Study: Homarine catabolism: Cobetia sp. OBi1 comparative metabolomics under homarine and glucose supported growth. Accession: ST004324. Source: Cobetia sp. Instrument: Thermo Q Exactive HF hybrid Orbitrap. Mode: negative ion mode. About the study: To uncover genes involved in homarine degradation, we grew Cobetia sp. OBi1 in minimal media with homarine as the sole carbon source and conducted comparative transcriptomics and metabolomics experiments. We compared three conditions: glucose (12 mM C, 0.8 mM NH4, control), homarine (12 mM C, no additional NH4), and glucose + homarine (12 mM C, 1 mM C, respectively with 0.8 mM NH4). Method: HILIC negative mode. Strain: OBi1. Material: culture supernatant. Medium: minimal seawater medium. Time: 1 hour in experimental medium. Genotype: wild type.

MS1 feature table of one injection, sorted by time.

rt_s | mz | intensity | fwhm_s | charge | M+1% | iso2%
6 | 93.019 | 8.3e4 | 7 | - | - | -
7 | 121.029 | 2.7e5 | 9 | - | - | -
7 | 212.874 | 1.6e5 | 8 | - | - | -
7 | 211.281 | 1.6e5 | 18 | - | - | -
7 | 157.011 | 1.2e5 | 25 | - | - | -
7 | 123.482 | 8.2e4 | 11 | - | - | -
7 | 109.999 | 6.5e4 | 7 | - | - | -
8 | 115.003 | 3.0e5 | 17 | - | - | -
8 | 228.051 | 9.6e4 | 7 | - | - | -
9 | 322.070 | 2.4e5 | 6 | - | - | -
9 | 115.039 | 1.5e5 | 9 | - | - | -
9 | 73.016 | 7.2e4 | 7 | - | - | -
11 | 117.018 | 3.7e5 | 18 | - | - | -
11 | 91.021 | 2.3e5 | 24 | - | - | -
11 | 227.685 | 1.3e5 | 7 | - | - | -
12 | 61.001 | 2.7e5 | 23 | - | - | -
12 | 212.133 | 1.3e5 | 7 | - | - | -
12 | 250.145 | 1.1e5 | 30 | - | - | -
12 | 151.039 | 7.1e4 | 7 | - | - | -
14 | 215.083 | 7.5e4 | 8 | - | - | -
14 | 168.050 | 7.3e4 | 6 | - | - | -
14 | 238.089 | 7.1e4 | 20 | - | - | -
14 | 127.014 | 5.8e4 | 7 | - | - | -
15 | 248.080 | 2.6e5 | 68 | - | - | -
15 | 129.055 | 8.6e4 | 31 | - | - | -
15 | 113.024 | 6.4e4 | 19 | - | - | -
16 | 148.113 | 1.4e5 | 18 | - | - | -
16 | 154.087 | 1.3e5 | 86 | - | - | -
16 | 129.091 | 1.1e5 | 30 | - | - | -
17 | 150.067 | 4.3e5 | 6 | - | - | -
17 | 145.051 | 4.3e5 | 7 | - | - | -
17 | 136.051 | 3.7e5 | 7 | - | - | -
17 | 121.051 | 3.5e5 | 5 | - | - | -
17 | 163.062 | 3.5e5 | 8 | - | - | -
17 | 148.051 | 3.3e5 | 8 | - | - | -
17 | 133.051 | 2.5e5 | 7 | - | - | -
17 | 138.067 | 2.5e5 | 10 | - | - | -
17 | 186.078 | 2.0e5 | 7 | - | - | -
17 | 108.056 | 1.5e5 | 7 | - | - | -
17 | 227.676 | 9.5e4 | 5 | - | - | -
